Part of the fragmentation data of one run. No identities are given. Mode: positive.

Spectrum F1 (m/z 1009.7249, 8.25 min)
strong (>30%): 815.700
medium (5-30%): 1009.732 184.074

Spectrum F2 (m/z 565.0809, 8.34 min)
strong (>30%): 371.054
medium (5-30%): 195.036 329.008 565.083
weak (<5%): 310.998 268.950 353.048 116.968

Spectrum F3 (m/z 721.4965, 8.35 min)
strong (>30%): 580.538
medium (5-30%): 59.063 369.355 451.220 195.038 281.269

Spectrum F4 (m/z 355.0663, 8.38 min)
strong (>30%): 267.002
medium (5-30%): 73.047

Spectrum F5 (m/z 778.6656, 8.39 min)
strong (>30%): 743.623 778.667 473.329 221.050
medium (5-30%): 479.367 761.650 761.622 725.594 264.274 725.626

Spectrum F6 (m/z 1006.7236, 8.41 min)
strong (>30%): 1006.724
medium (5-30%): 792.623 668.630 195.035 794.675 627.533 851.702 812.704 812.617
weak (<5%): 632.630

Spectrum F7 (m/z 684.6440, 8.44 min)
strong (>30%): 684.652 666.640
medium (5-30%): 282.277 264.272
weak (<5%): 300.291 384.391 648.629 282.298 630.616 265.248

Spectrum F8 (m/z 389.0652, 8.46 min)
strong (>30%): 195.037 116.969
medium (5-30%): 371.055
weak (<5%): 134.979 389.065 152.989 329.007

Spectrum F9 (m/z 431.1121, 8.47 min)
strong (>30%): 237.083 195.036
medium (5-30%): 116.968 134.978
weak (<5%): 431.111 152.988 114.955 413.105

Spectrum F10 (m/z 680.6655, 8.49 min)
strong (>30%): 680.666
medium (5-30%): 663.447 59.064 575.491 607.383 663.471
weak (<5%): 670.614 622.593 604.615 495.257

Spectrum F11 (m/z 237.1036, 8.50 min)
strong (>30%): 116.968 195.036
medium (5-30%): 134.979
weak (<5%): 88.938 114.953 152.988

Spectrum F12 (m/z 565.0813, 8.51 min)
strong (>30%): 371.055
medium (5-30%): 195.036 329.009 565.082
weak (<5%): 310.997 116.968 268.950 353.046 295.000

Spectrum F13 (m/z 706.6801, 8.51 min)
strong (>30%): 706.679
medium (5-30%): 59.064 670.573 370.351
weak (<5%): 370.366 320.229 319.225 647.539 630.608 338.263

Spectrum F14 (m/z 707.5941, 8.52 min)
strong (>30%): 707.592 427.355 445.370
medium (5-30%): 429.371 441.306 165.090 59.064 630.530 217.123 205.122

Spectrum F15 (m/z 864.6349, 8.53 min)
strong (>30%): 670.610
medium (5-30%): 195.036 804.547
weak (<5%): 217.021 681.632 805.626 823.564 397.174 357.169 375.186

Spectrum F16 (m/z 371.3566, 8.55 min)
strong (>30%): 195.035 116.968 329.010
medium (5-30%): 371.359 355.069 310.999 268.949 266.998
weak (<5%): 250.966 295.001

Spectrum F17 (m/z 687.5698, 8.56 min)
strong (>30%): 687.576 369.354
medium (5-30%): 319.229 669.566
weak (<5%): 149.129 533.440 175.145 189.164 161.132 215.184

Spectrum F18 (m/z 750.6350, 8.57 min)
strong (>30%): 750.642
medium (5-30%): 369.352
weak (<5%): 310.312 369.384 282.283

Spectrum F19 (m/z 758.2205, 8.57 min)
strong (>30%): 758.223
medium (5-30%): 281.051 503.108 429.090 341.017 355.071 415.037
weak (<5%): 221.084 147.066 207.032

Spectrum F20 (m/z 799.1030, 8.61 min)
strong (>30%): 411.046 217.018 605.075
medium (5-30%): 587.053 799.103 781.083
weak (<5%): 393.035

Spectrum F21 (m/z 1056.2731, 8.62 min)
strong (>30%): 1056.277
medium (5-30%): 371.102 355.070 445.120 429.089
weak (<5%): 341.019 281.051 519.139 503.108 266.999

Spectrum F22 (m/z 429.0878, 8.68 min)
strong (>30%): 429.088 371.056 341.016
medium (5-30%): 324.995 235.069 157.001 195.031 147.067 371.075 134.983

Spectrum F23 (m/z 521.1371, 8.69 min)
strong (>30%): 283.050 521.139 281.056 328.965 505.097
medium (5-30%): 417.036 460.896 282.051 73.057 147.066

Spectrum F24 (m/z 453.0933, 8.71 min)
strong (>30%): 259.064
medium (5-30%): 217.018 453.094
weak (<5%): 217.042

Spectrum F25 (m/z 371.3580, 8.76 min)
strong (>30%): 195.036 371.357 116.968
medium (5-30%): 329.007 355.069 310.994 184.854 268.950 267.003 353.043

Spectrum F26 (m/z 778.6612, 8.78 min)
strong (>30%): 778.662 743.621 473.324 725.620
medium (5-30%): 221.050 461.288 237.044 491.342 761.631
weak (<5%): 193.019

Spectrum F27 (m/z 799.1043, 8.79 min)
strong (>30%): 411.048 217.019 605.076
medium (5-30%): 587.056 799.103 781.086
weak (<5%): 393.028

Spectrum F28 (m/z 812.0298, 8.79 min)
strong (>30%): 618.007
medium (5-30%): 812.033 441.990 575.956 184.075
weak (<5%): 618.048 618.172 618.197 515.897 559.963

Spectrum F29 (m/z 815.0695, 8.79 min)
strong (>30%): 621.041 603.030 797.059 427.012 815.065
medium (5-30%): 324.907
weak (<5%): 445.017 560.992 411.051 516.913

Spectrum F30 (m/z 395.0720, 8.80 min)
strong (>30%): 201.045 395.075
medium (5-30%): 140.986 335.057
weak (<5%): 232.987 377.057 219.057 98.941 158.994 114.938

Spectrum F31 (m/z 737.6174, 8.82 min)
strong (>30%): 737.622 702.577
medium (5-30%): 579.531 384.369 432.287 355.196 179.001 180.000 720.594 431.290

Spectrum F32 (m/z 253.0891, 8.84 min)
strong (>30%): 195.037 116.969 59.065
medium (5-30%): 253.091 134.978
weak (<5%): 114.954 152.988 88.938

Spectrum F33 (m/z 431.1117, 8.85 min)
strong (>30%): 237.084 195.036
medium (5-30%): 116.969 431.113
weak (<5%): 134.980 152.991 177.022

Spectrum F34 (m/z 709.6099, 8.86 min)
strong (>30%): 709.609 427.355 445.363
medium (5-30%): 59.064 412.368 343.224 411.348 464.395 664.465 492.413

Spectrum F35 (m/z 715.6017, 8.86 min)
strong (>30%): 715.593
medium (5-30%): 397.379 445.210 319.225
weak (<5%): 243.210 301.217 697.587

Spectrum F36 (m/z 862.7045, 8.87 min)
strong (>30%): 862.713
medium (5-30%): 802.616 715.473 802.509
weak (<5%): 445.203 844.548 826.534 184.071 195.035 592.255

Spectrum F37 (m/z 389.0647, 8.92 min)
strong (>30%): 195.037 116.969
medium (5-30%): 371.056 389.066
weak (<5%): 134.979 152.989 329.007

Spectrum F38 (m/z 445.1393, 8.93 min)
strong (>30%): 341.018 429.091
medium (5-30%): 147.066 324.990 207.034 73.050 359.033
weak (<5%): 223.068 116.969 149.047

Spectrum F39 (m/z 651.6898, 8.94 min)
strong (>30%): 633.636
medium (5-30%): 264.268 265.272 615.627
weak (<5%): 282.280 603.631 252.268 283.284 253.271

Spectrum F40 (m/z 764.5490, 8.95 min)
strong (>30%): 579.535 764.540
medium (5-30%): 369.352
weak (<5%): 729.614 746.564 579.582 370.362 577.740 253.248 340.281

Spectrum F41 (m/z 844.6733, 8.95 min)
strong (>30%): 844.676 195.036
medium (5-30%): 632.627 184.072
weak (<5%): 116.967 659.603 826.594 784.561 650.652 185.080

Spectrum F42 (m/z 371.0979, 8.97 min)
strong (>30%): 195.036 116.969 329.008 355.070
medium (5-30%): 267.000 371.100 310.997 268.950 353.045 134.980

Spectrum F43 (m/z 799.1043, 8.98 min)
strong (>30%): 411.047 217.018
medium (5-30%): 605.075 799.106 587.057 647.458 781.088
weak (<5%): 441.293 393.037 347.177

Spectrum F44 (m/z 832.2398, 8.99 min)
strong (>30%): 832.243 355.071
medium (5-30%): 281.052 503.108 429.090 221.085
weak (<5%): 415.038 341.019 577.127 266.999

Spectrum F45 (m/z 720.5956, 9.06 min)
strong (>30%): 369.353 720.588 685.611 579.537 423.384
medium (5-30%): 337.274 703.617 703.564 335.221 317.208

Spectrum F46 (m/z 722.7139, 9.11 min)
strong (>30%): 722.716
medium (5-30%): 369.382 646.650 581.532 59.065 452.221 607.409
weak (<5%): 451.217 59.074

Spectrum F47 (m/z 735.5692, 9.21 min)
strong (>30%): 735.561 711.565
medium (5-30%): 369.349 370.355 343.224
weak (<5%): 325.221 717.635 367.220 349.216 617.172

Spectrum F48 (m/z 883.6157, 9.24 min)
strong (>30%): 195.037 883.608
medium (5-30%): 689.578 865.595 116.967
weak (<5%): 184.072 600.508 713.576 865.633 866.711

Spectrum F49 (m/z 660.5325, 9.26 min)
strong (>30%): 660.539
medium (5-30%): 264.272
weak (<5%): 292.295 642.648 252.265 282.277 264.288 292.309 149.153

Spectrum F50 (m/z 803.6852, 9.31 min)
strong (>30%): 803.682 743.625 785.669
medium (5-30%): 473.327 221.049 725.609 743.457 701.570 184.074 431.283

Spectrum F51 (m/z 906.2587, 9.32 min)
strong (>30%): 906.261
medium (5-30%): 429.089 355.070 341.018 281.051
weak (<5%): 221.084 503.107 889.234 295.103 415.038

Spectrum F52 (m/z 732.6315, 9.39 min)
strong (>30%): 732.625 369.353
medium (5-30%): 630.544 319.224 697.590 367.331 687.560
weak (<5%): 184.074 385.352 305.245

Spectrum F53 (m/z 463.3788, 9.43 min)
strong (>30%): 463.381 446.114 403.359
medium (5-30%): 195.034 127.039 445.383 167.072 342.019 341.032 125.062

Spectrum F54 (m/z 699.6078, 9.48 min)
strong (>30%): 699.607 397.381
medium (5-30%): 579.533 601.516
weak (<5%): 303.230 395.364 147.115 215.183 161.133 243.209

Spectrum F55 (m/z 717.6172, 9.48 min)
strong (>30%): 717.613
medium (5-30%): 305.252
weak (<5%): 413.384 184.068 616.164 461.365 184.093 397.384 700.634 287.235

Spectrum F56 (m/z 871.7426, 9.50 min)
strong (>30%): 871.733
medium (5-30%): 615.495 577.520 589.488 195.038 817.618
weak (<5%): 853.785 277.215 817.593 579.535

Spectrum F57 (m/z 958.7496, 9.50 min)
strong (>30%): 958.755 647.503
medium (5-30%): 637.485 941.719 605.543
weak (<5%): 361.274 623.489 269.223 955.759 923.708

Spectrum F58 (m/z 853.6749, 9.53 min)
strong (>30%): 853.686
medium (5-30%): 793.562 59.063 818.665 835.608
weak (<5%): 835.622 794.620 621.524 184.074 616.210

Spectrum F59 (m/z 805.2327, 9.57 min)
strong (>30%): 355.064 371.102 445.119 429.089 281.051 611.185 467.406 593.073 446.123 356.069

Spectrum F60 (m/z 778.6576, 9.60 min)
strong (>30%): 743.620 778.659 473.331
medium (5-30%): 221.048 761.650 725.614 461.298 491.342
weak (<5%): 713.577 193.017

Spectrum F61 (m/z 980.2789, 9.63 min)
strong (>30%): 980.280
medium (5-30%): 429.089 503.108 355.070 281.051
weak (<5%): 341.018 221.084 415.037 963.252 295.103

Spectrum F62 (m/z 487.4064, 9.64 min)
strong (>30%): 427.357 445.367 165.091
medium (5-30%): 427.012 203.106 191.104 487.409 177.091 245.156 231.141

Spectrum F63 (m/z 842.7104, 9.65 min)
strong (>30%): 355.071 371.102 356.070 281.051 429.090 372.105 445.120 824.586 341.019
medium (5-30%): 184.073

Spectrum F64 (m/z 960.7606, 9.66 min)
strong (>30%): 960.768 649.520
medium (5-30%): 943.739 613.483
weak (<5%): 647.506 925.789 943.799 623.502 651.538 337.276

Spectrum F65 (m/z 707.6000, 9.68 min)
strong (>30%): 707.602 427.363
medium (5-30%): 165.089 370.364 429.368 441.301 445.371 369.351 368.341 445.362

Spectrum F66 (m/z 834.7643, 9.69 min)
strong (>30%): 834.771
medium (5-30%): 264.267 530.528 821.668 184.074
weak (<5%): 523.471 832.038 621.491 816.658 651.517

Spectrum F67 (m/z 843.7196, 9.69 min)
strong (>30%): 843.729
medium (5-30%): 546.460 600.506 545.456 826.700 599.502
weak (<5%): 355.070 371.101 825.580 357.068

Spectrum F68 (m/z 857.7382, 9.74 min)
strong (>30%): 857.727
medium (5-30%): 762.510 195.035 792.559 774.540
weak (<5%): 797.462 575.377 591.408 827.659 822.609

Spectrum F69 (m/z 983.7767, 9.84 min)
strong (>30%): 983.776
medium (5-30%): 923.714 925.706 898.714
weak (<5%): 901.720 59.065 923.561 965.807 925.729 923.748

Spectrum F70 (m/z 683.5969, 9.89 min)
strong (>30%): 683.597 427.355
medium (5-30%): 445.369 445.387 203.108 165.091
weak (<5%): 653.586 579.528 217.131 205.124

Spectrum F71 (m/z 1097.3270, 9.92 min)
strong (>30%): 1097.311 1097.341
medium (5-30%): 59.065 902.928
weak (<5%): 708.932

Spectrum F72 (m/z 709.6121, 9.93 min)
strong (>30%): 709.622 427.356 709.602 445.357
medium (5-30%): 191.112 231.150 165.087 203.105 165.100 371.295

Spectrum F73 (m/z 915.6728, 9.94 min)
strong (>30%): 915.686
medium (5-30%): 355.070 371.103 429.089 281.052 445.120 341.016 604.540 356.073 430.088

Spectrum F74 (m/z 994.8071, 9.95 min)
strong (>30%): 647.504 649.518 673.518 977.763
medium (5-30%): 697.519 203.179 361.277 675.529 387.291 925.717

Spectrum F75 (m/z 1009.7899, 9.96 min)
strong (>30%): 949.726 951.733 1009.804
medium (5-30%): 927.730 999.745 623.502
weak (<5%): 924.717 645.480 622.495 1006.565

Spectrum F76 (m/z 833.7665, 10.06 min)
strong (>30%): 536.474 576.508 560.477 574.489 535.471 559.470 575.501 538.490 562.495 816.713

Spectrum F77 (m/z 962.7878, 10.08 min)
strong (>30%): 877.715 902.729 59.064
medium (5-30%): 927.789 904.745 60.084 944.754
weak (<5%): 632.592

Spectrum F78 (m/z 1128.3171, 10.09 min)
strong (>30%): 1128.318
medium (5-30%): 429.090 355.071
weak (<5%): 503.109 281.052 1111.290 221.085 341.019 295.104 577.129

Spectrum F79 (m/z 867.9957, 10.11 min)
strong (>30%): 599.502 561.489 580.536 579.530
medium (5-30%): 559.470 563.501 587.507 865.000 585.468 823.688

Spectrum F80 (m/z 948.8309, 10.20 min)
strong (>30%): 651.534 931.774 599.502 627.529 601.515
medium (5-30%): 649.517 626.521 600.507 927.738 625.518

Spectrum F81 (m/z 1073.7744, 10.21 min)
strong (>30%): 879.737 1073.765 195.036
medium (5-30%): 878.725 927.749
weak (<5%): 1013.549 928.746 116.968 901.728 903.763

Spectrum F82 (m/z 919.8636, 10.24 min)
strong (>30%): 601.515 599.501
medium (5-30%): 881.757 263.236 265.252 603.525 575.504 625.511 339.286 919.876

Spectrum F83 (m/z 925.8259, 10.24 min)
strong (>30%): 577.510 576.506 578.515 908.771 651.525 628.530
medium (5-30%): 627.529 652.527 603.528 626.522

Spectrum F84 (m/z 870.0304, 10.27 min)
strong (>30%): 563.504 601.518 561.488 587.503 575.502
medium (5-30%): 599.500 851.744 589.514 617.507 263.235

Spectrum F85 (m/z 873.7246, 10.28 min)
strong (>30%): 578.522 600.507 576.506 577.519 856.747 574.492 599.503 575.503
medium (5-30%): 573.488 838.736

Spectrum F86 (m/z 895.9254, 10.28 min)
strong (>30%): 892.919 830.668 860.731 269.255 877.784 590.554 615.558 609.599 576.507 881.759

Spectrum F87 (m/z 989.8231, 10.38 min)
strong (>30%): 989.826 904.745
medium (5-30%): 929.755 979.772 931.775 979.813 979.730
weak (<5%): 575.496 59.068 929.697

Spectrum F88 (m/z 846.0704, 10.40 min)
strong (>30%): 537.482 785.665 473.316 725.631 537.503
medium (5-30%): 414.398 743.608 548.508

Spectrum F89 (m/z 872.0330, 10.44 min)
strong (>30%): 857.761 601.516 574.512
medium (5-30%): 853.711 853.771 574.553 567.521 545.482 575.507 693.889

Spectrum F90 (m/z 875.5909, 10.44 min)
strong (>30%): 602.523 576.507 578.522 601.519 575.503 577.519
medium (5-30%): 858.763
weak (<5%): 873.014 263.238 857.763

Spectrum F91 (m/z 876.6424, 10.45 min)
strong (>30%): 577.512 603.526 602.524 576.508 578.523 579.525
medium (5-30%): 575.502 859.766 601.519
weak (<5%): 873.999

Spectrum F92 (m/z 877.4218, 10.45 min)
strong (>30%): 577.509 603.524 578.521 579.521 576.505 602.521
medium (5-30%): 575.507 601.516 859.762 604.533

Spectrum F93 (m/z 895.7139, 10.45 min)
strong (>30%): 895.716 879.743
weak (<5%): 615.623 264.266 601.532 577.520 597.481 623.497 265.274 591.527

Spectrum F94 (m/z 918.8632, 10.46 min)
strong (>30%): 918.864
medium (5-30%): 614.623 264.269
weak (<5%): 603.534 601.517 599.503 883.775 392.390 577.519 627.537

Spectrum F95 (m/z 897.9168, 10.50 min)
strong (>30%): 589.512 601.518 591.530 576.508
medium (5-30%): 575.503 615.535 600.504 603.522 879.780 624.508

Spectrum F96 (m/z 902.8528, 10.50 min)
strong (>30%): 605.542 604.538 603.528 885.781 601.511 602.523 600.506 629.541 628.538
medium (5-30%): 579.526

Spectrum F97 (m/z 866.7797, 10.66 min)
strong (>30%): 579.527 566.521 593.542 567.526 592.540 578.522 565.516
medium (5-30%): 607.556 591.532 577.518

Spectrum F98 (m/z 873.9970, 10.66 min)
strong (>30%): 870.752 576.534 856.775 591.532 575.536 600.502 575.508
medium (5-30%): 599.499 576.497 870.808

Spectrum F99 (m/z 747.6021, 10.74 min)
strong (>30%): 747.599
medium (5-30%): 369.353 319.195 379.215
weak (<5%): 319.222 351.239 259.244 161.136 147.121 184.079

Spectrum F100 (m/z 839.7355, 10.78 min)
strong (>30%): 839.745 723.603
medium (5-30%): 762.507 792.549
weak (<5%): 327.225 792.574 762.467 773.548 327.242 397.384

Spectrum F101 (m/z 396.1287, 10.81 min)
strong (>30%): 201.044 119.089
medium (5-30%): 202.233 98.945

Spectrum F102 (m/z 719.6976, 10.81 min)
strong (>30%): 398.387 397.384
weak (<5%): 161.133 370.355 702.623 147.117 369.353 135.118 397.134 257.228

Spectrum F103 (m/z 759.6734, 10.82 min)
strong (>30%): 184.074 759.663
medium (5-30%): 185.077 59.065 671.449
weak (<5%): 59.082 195.039 609.251

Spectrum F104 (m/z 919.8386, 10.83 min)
strong (>30%): 919.837
medium (5-30%): 605.548 603.532 620.569 631.566 592.537 607.563 632.567
weak (<5%): 591.534 619.566

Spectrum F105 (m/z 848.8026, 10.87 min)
strong (>30%): 575.501 551.542 549.486 831.772 575.540
medium (5-30%): 551.504 589.544 577.529 561.526 549.504

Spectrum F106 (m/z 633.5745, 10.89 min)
strong (>30%): 633.580
medium (5-30%): 264.269 265.273 615.628 282.280
weak (<5%): 252.270 369.386 283.284 165.167 149.130

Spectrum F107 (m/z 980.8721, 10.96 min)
strong (>30%): 980.863
medium (5-30%): 635.599
weak (<5%): 923.817 659.598 923.793 633.587 311.238 963.860 623.502 963.830

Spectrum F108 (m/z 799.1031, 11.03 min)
strong (>30%): 411.046 217.018
medium (5-30%): 605.077 799.106 587.059
weak (<5%): 393.036 781.076

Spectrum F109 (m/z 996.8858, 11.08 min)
strong (>30%): 996.894
medium (5-30%): 963.838 675.630 979.870
weak (<5%): 938.824 699.631 613.523 709.607 649.609 625.512

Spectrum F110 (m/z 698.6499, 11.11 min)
strong (>30%): 369.352
medium (5-30%): 369.378 229.194 59.068

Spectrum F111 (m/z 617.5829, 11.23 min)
strong (>30%): 617.586
weak (<5%): 335.329 558.155 195.036 513.193 71.089

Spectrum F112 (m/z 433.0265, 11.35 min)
strong (>30%): 239.001 433.029
medium (5-30%): 217.017
weak (<5%): 196.036 195.040 238.082 239.025

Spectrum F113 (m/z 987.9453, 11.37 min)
strong (>30%): 690.648 688.633 602.523 601.519 689.645 687.628
medium (5-30%): 970.888 576.511 714.644 686.618

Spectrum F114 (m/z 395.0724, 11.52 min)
strong (>30%): 201.044 395.073
medium (5-30%): 140.986 98.941
weak (<5%): 335.055 232.990 294.007 158.999 293.003 195.031

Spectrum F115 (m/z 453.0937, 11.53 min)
strong (>30%): 259.065 453.093 217.017
weak (<5%): 238.999

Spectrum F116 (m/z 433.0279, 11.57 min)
strong (>30%): 239.000 433.030
medium (5-30%): 217.019 195.035
weak (<5%): 239.093 237.083 238.086 196.037 238.256 197.045

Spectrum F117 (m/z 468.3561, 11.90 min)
strong (>30%): 468.355
medium (5-30%): 202.061 425.342 427.007 385.978 159.046 188.044
weak (<5%): 274.150 127.112 453.330

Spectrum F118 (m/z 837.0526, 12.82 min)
strong (>30%): 819.041 448.994 643.022
medium (5-30%): 837.051 393.036
weak (<5%): 603.030 467.004

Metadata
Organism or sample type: Rattus norvegicus
Method: QTOF positive mode
Material: plasma
Project: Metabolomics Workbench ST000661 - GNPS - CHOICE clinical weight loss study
